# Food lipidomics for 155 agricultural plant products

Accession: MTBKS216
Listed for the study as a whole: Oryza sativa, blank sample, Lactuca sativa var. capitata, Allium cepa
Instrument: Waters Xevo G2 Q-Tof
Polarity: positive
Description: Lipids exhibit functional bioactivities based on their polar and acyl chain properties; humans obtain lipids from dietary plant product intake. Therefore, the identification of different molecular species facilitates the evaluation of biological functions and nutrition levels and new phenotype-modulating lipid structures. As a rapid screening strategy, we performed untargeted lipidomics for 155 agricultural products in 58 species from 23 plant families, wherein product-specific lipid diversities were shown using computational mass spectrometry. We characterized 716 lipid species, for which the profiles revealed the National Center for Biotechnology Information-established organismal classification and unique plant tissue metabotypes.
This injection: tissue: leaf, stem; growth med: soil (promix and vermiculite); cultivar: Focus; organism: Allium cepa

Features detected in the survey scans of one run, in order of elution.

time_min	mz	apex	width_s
6.94	912.769	4.8e2	7
6.94	874.591	4.5e2	5
6.94	860.678	2.9e2	1
6.95	855.744	6.4e2	4
6.95	1062.854	5.9e2	2
6.95	661.658	5.3e2	3
6.95	809.704	4.9e2	4
6.95	844.594	4.5e2	3
6.95	675.603	4.0e2	3
6.95	391.286	1.3e3	3
6.95	783.570	1.0e3	5
6.95	551.426	6.3e2	3
6.95	847.303	6.2e2	4
6.95	888.703	3.5e2	2
6.95	908.533	3.4e2	3
6.95	828.663	2.9e2	2
6.95	976.819	2.6e2	3
6.95	1060.827	2.6e2	2
6.96	649.601	1.5e3	1
6.96	580.474	4.4e2	7
6.96	849.307	3.8e2	2
6.96	1470.017	3.5e2	4
6.96	625.513	3.4e2	2
6.96	769.716	3.3e2	4
6.96	845.626	3.3e2	4
6.96	848.284	1.2e3	2
6.96	690.504	7.4e2	2
6.96	1469.942	5.5e2	1
6.96	808.684	3.8e2	1
6.96	716.541	3.7e2	5
6.96	1440.982	3.6e2	2
6.96	792.566	3.1e2	2
6.97	846.298	1.2e3	4
6.97	536.430	9.9e2	4
6.97	188.958	7.5e2	22
6.97	899.749	7.1e2	9
6.97	594.476	4.4e2	2
6.97	913.768	3.6e2	3
6.97	392.290	3.6e2	2
6.97	167.029	3.5e2	6
6.97	118.086	2.8e2	4
6.97	568.428	2.8e2	5
6.97	784.588	6.8e2	8
6.97	844.623	4.5e2	6
6.97	171.146	4.2e2	4
6.97	887.775	3.5e2	2
6.98	121.063	7.6e2	4
6.98	885.711	7.3e2	2
6.98	892.543	4.6e2	5
6.98	727.619	2.7e2	4
6.98	452.493	2.7e2	5
6.98	873.585	1.1e3	4
6.98	780.560	7.1e2	7
6.98	808.713	4.8e2	1
6.98	888.717	4.4e2	6
6.98	727.642	3.5e2	3
6.98	425.398	2.7e2	3
6.98	1010.864	1.3e3	2
6.98	1448.974	9.2e2	4
6.98	688.491	5.3e2	8
6.98	899.733	5.1e2	4
6.98	675.620	4.9e2	3
6.98	760.580	4.6e2	4
6.98	763.701	3.5e2	2
6.98	856.687	3.0e2	6
6.99	188.954	7.8e2	6
6.99	594.488	7.4e2	3
6.99	746.502	5.3e2	3
6.99	743.533	4.9e2	4
6.99	725.706	4.3e2	2
6.99	1442.006	3.8e2	8
6.99	151.077	3.7e2	4
6.99	983.859	2.9e2	4
7.00	783.586	5.6e2	4
7.00	625.526	4.0e2	3
7.01	620.606	1.2e3	4
7.01	637.641	8.5e2	5
7.01	692.536	4.1e2	3
7.01	1463.014	3.9e2	7
7.01	673.598	2.8e2	5
7.01	609.619	2.6e2	8
7.02	747.611	9.9e2	6
7.02	941.678	8.0e2	5
7.02	884.685	8.0e2	4
7.02	1441.014	5.1e2	10
7.02	599.501	4.0e2	5
7.02	171.151	3.5e2	15
7.02	716.505	3.5e2	4
7.02	1452.970	3.1e2	3
7.03	941.664	1.2e3	5
7.03	684.654	5.2e2	3
7.03	468.506	5.1e2	5
7.04	886.766	6.7e2	5
7.04	733.703	6.3e2	3
7.04	596.596	4.6e2	6
7.04	1470.967	3.2e2	5
7.05	873.594	1.1e3	5
7.05	690.515	9.3e2	14
7.05	1472.975	6.3e2	7
7.06	733.722	6.4e2	3
7.06	864.710	5.5e2	5
7.06	1470.999	4.1e2	5
7.06	807.693	3.8e2	6
7.06	594.592	3.6e2	5
7.06	842.675	2.8e2	4
7.08	870.700	5.8e2	8
7.08	826.682	4.8e2	5
7.08	237.112	4.8e2	4
7.08	868.693	4.6e2	6
7.08	906.530	4.3e2	3
7.09	873.581	1.0e3	6
7.09	698.588	8.4e2	6
7.09	688.506	7.6e2	3
7.09	912.769	6.8e2	5
7.09	699.595	6.6e2	5
7.09	869.742	5.7e2	5
7.09	907.524	5.1e2	7
7.09	1452.042	4.8e2	5
7.09	778.625	3.0e2	5
7.09	828.657	2.7e2	6
7.10	149.928	8.2e2	5
7.10	817.617	6.9e2	5
7.10	982.825	6.2e2	12
7.10	856.695	5.7e2	2
7.10	553.432	4.5e2	6
7.10	716.528	4.0e2	12
7.10	868.736	4.0e2	8
7.10	905.546	3.7e2	5
7.11	170.126	1.4e3	5
7.11	782.568	1.3e3	7
7.11	1471.977	1.0e3	9
7.11	147.930	1.0e3	10
7.11	1036.850	6.7e2	8
7.11	610.610	5.2e2	3
7.11	907.536	3.5e2	5
7.11	691.525	3.2e2	5
7.12	714.507	8.8e2	12
7.12	1473.037	5.5e2	5
7.12	198.084	4.4e2	3
7.12	868.749	4.1e2	4
7.12	900.732	3.9e2	5
7.12	871.729	3.4e2	6
7.12	1471.056	2.7e2	9
7.13	666.630	4.3e2	5
7.13	765.621	3.3e2	6
7.15	532.508	1.0e3	6
7.15	895.683	8.3e2	5
7.15	682.644	6.6e2	5
7.15	544.495	5.4e2	5
7.15	683.666	5.4e2	5
7.15	981.805	5.2e2	6
7.15	167.033	4.5e2	9
7.15	1007.890	4.2e2	7
7.15	1441.984	3.9e2	6
7.15	1469.947	3.8e2	9
7.15	678.669	2.9e2	5
7.17	1011.852	8.5e2	6
7.17	543.496	6.7e2	8
7.17	741.686	5.8e2	4
7.17	784.566	4.6e2	5
7.17	981.837	4.6e2	7
7.17	781.555	4.2e2	6
7.17	1009.870	3.8e2	6
7.17	1463.973	2.8e2	9
7.18	756.567	1.2e3	5
7.18	665.630	9.4e2	6
7.18	1447.962	4.1e2	6
7.19	595.487	1.0e3	4
7.19	190.955	9.1e2	18
7.19	898.733	5.9e2	7
7.19	780.570	4.8e2	6
7.19	626.583	6.2e2	5
7.19	873.664	5.5e2	3
7.19	873.782	3.5e2	4
7.20	759.577	8.6e2	13
7.20	1008.851	6.7e2	7
7.20	895.558	5.6e2	11
7.20	898.710	5.5e2	6
7.20	712.488	5.5e2	7
7.20	602.545	3.4e2	2
7.20	919.740	3.1e2	5
7.20	782.580	1.1e3	2
7.20	769.690	4.1e2	2
7.21	872.766	7.5e2	3
7.21	241.202	5.6e2	6
7.21	780.540	5.3e2	4
7.21	1487.957	4.4e2	3
7.21	879.726	3.2e2	1
7.21	111.090	3.0e2	3
7.21	764.655	2.8e2	3
7.21	885.719	2.6e2	5
7.21	974.603	9.9e2	4
7.21	698.672	9.7e2	5
7.21	1472.955	7.3e2	10
7.21	675.624	6.6e2	1
7.21	888.700	4.5e2	3
7.21	812.638	3.9e2	2
7.22	971.614	1.4e3	2
7.22	188.955	9.6e2	7
7.22	1008.876	5.5e2	3
7.22	279.159	4.2e2	4
7.22	885.551	3.0e2	2
7.22	887.696	3.0e2	3
7.22	968.838	8.4e2	12
7.22	907.523	6.0e2	2
7.22	338.338	5.5e2	4
7.22	847.757	5.4e2	3
7.22	1452.999	4.4e2	4
7.22	906.532	2.9e2	3
7.22	1010.898	2.9e2	2
7.22	844.605	2.8e2	3
7.23	595.482	1.2e3	4
7.23	878.728	6.7e2	5
7.23	975.612	4.7e2	2
7.23	892.541	4.4e2	5
7.23	561.497	3.8e2	8
7.23	922.772	3.0e2	3
7.23	575.489	2.7e2	8
7.24	149.931	8.0e2	15
7.24	898.744	4.5e2	2
7.24	552.414	2.7e2	5
7.24	543.488	1.1e3	5
7.24	1465.019	8.1e2	2
7.24	880.714	7.5e2	3
7.24	862.618	6.8e2	4
7.24	784.576	6.6e2	5
7.24	923.762	5.3e2	2
7.24	129.102	5.1e2	3
7.24	546.525	4.9e2	5
7.24	895.533	4.7e2	3
7.24	599.505	4.6e2	14
7.24	964.809	3.8e2	3
7.24	624.643	3.7e2	4
7.24	688.515	3.4e2	2
7.24	609.538	3.2e2	3
7.24	806.735	3.2e2	4
7.24	919.748	2.7e2	3
7.25	971.597	1.3e3	1
7.25	1007.859	9.0e2	5
7.25	1471.962	8.5e2	5
7.25	888.769	7.2e2	1
7.25	546.505	4.9e2	3
7.25	652.639	4.7e2	5
7.25	783.591	4.4e2	2
7.25	544.507	3.5e2	4
7.25	593.586	1.0e3	6
7.25	1452.013	8.9e2	3
7.25	716.512	5.7e2	1
7.25	533.531	5.7e2	2
7.25	756.562	5.2e2	2
7.25	968.817	5.0e2	4
7.25	780.549	4.6e2	1
7.25	338.344	3.9e2	2
7.25	596.471	3.0e2	1
7.25	1470.942	2.8e2	2
7.26	651.405	1.2e3	2
7.26	880.726	1.2e3	4
7.26	1443.010	7.1e2	5
7.26	1472.990	6.1e2	6
7.26	652.420	4.7e2	3
7.26	898.710	4.3e2	3
7.26	635.631	3.7e2	2
7.26	908.515	3.6e2	2
7.26	1007.887	3.6e2	2
7.26	749.626	2.8e2	4
7.26	1447.983	4.2e2	1
7.26	932.804	4.0e2	2
7.26	654.413	3.7e2	2
7.26	651.646	3.4e2	4
7.27	893.544	1.1e3	12
7.27	792.570	7.1e2	2
7.27	863.621	6.5e2	4
7.27	106.064	5.7e2	3
7.27	783.561	5.1e2	2
7.27	663.634	5.0e2	5
7.27	1007.841	4.6e2	2
7.27	728.676	3.7e2	1
7.27	753.688	2.7e2	2
7.27	915.798	1.2e3	6
7.27	982.287	1.1e3	4
7.27	714.513	7.8e2	5
7.27	764.678	6.8e2	4
7.27	551.424	6.8e2	9
7.27	752.672	6.7e2	4
7.27	607.613	5.4e2	5
7.27	594.579	4.7e2	2
7.27	1425.989	3.6e2	4
7.27	891.756	2.8e2	2
7.28	1465.008	1.0e3	3
7.28	611.621	9.4e2	3
7.28	984.272	5.6e2	3
7.28	760.585	5.1e2	11
7.28	782.543	4.9e2	1
7.28	698.664	8.5e2	3
7.28	188.959	7.4e2	4
7.28	624.629	6.0e2	11
7.28	780.559	5.6e2	2
7.28	588.570	5.5e2	1
7.28	607.548	5.5e2	3
7.28	697.474	4.8e2	2
7.28	891.712	4.4e2	1
7.28	870.759	2.8e2	2
7.28	651.618	2.7e2	2
7.29	653.410	8.8e2	2
7.29	888.770	6.8e2	1
7.29	1471.022	5.4e2	3
7.29	844.594	4.6e2	3
7.29	652.402	3.2e2	3
7.29	747.611	3.2e2	2
7.29	610.620	1.1e3	2
7.29	980.273	1.0e3	2
7.29	1447.952	6.5e2	1
7.29	167.034	5.8e2	1
7.29	1462.989	3.4e2	2
7.29	1090.887	9.3e2	5
7.29	690.514	6.4e2	1
7.29	740.686	5.5e2	2
7.29	338.337	5.1e2	3
7.29	644.584	4.6e2	2
7.29	844.609	4.5e2	5
7.29	714.526	4.2e2	3
7.29	907.530	3.9e2	2
7.29	870.711	3.2e2	4
7.29	768.660	3.1e2	3
7.30	391.285	1.3e3	4
7.30	1444.023	1.1e3	2
7.30	695.460	6.0e2	2
7.30	914.830	3.7e2	2
7.30	841.708	6.2e2	2
7.30	873.658	5.2e2	3
7.30	688.493	5.1e2	8
7.30	538.441	3.3e2	3
7.31	533.526	7.3e2	3
7.31	188.953	5.6e2	2
7.31	883.747	5.4e2	1
7.31	118.086	4.3e2	7
7.31	167.028	3.3e2	2
7.31	873.571	7.1e2	2
7.31	1471.980	6.7e2	2
7.31	714.489	5.8e2	2
7.31	1451.958	4.6e2	2
7.31	1472.963	4.5e2	2
7.31	893.583	3.7e2	2
7.31	663.619	3.1e2	3
7.31	724.676	2.8e2	3
7.32	465.504	5.8e2	6
7.32	643.568	5.6e2	5
7.32	680.674	4.5e2	2
7.32	624.638	4.4e2	2
7.32	895.562	4.3e2	3
7.32	1012.819	2.8e2	2
7.32	550.552	6.7e2	4
7.32	783.578	6.5e2	4
7.32	902.781	5.7e2	2
7.32	551.417	3.9e2	7
7.32	1012.874	3.8e2	1
7.32	540.470	3.7e2	4
7.32	587.571	3.3e2	2
7.32	754.682	3.2e2	1
7.32	1112.859	2.9e2	2
7.32	1445.010	2.9e2	4
7.33	688.481	4.6e2	7
7.33	1454.009	2.6e2	2
7.33	967.818	1.0e3	2
7.33	1466.002	8.0e2	4
7.33	740.689	7.4e2	2
7.33	637.622	5.0e2	1
7.33	756.552	4.7e2	2
7.33	1108.914	4.3e2	3
7.33	644.573	3.5e2	1
7.33	207.161	3.3e2	3
7.33	767.636	2.8e2	3
7.33	657.598	7.4e2	6
7.33	1470.072	5.3e2	1
7.33	908.510	3.6e2	2
7.33	534.414	3.4e2	3
7.33	980.834	3.1e2	2
7.34	752.688	8.8e2	3
7.34	690.505	7.9e2	11
7.34	1452.011	6.5e2	3
7.34	1471.056	5.6e2	6
7.34	799.673	3.5e2	4
7.34	753.681	3.4e2	7
7.34	747.613	3.1e2	2
7.35	680.701	1.0e3	5
7.35	1012.848	5.0e2	5
7.35	549.494	3.8e2	3
7.35	170.132	3.6e2	3
7.36	1470.013	1.2e3	6
7.36	607.536	4.1e2	6
7.36	790.704	4.0e2	4
7.36	689.478	4.0e2	2
7.36	921.318	3.8e2	4
7.37	617.557	8.9e2	5
7.38	1464.988	7.4e2	6
7.38	759.571	6.8e2	5
7.38	783.553	5.3e2	9
7.38	922.306	5.2e2	4
7.39	1011.843	8.0e2	5
7.39	188.952	7.9e2	9
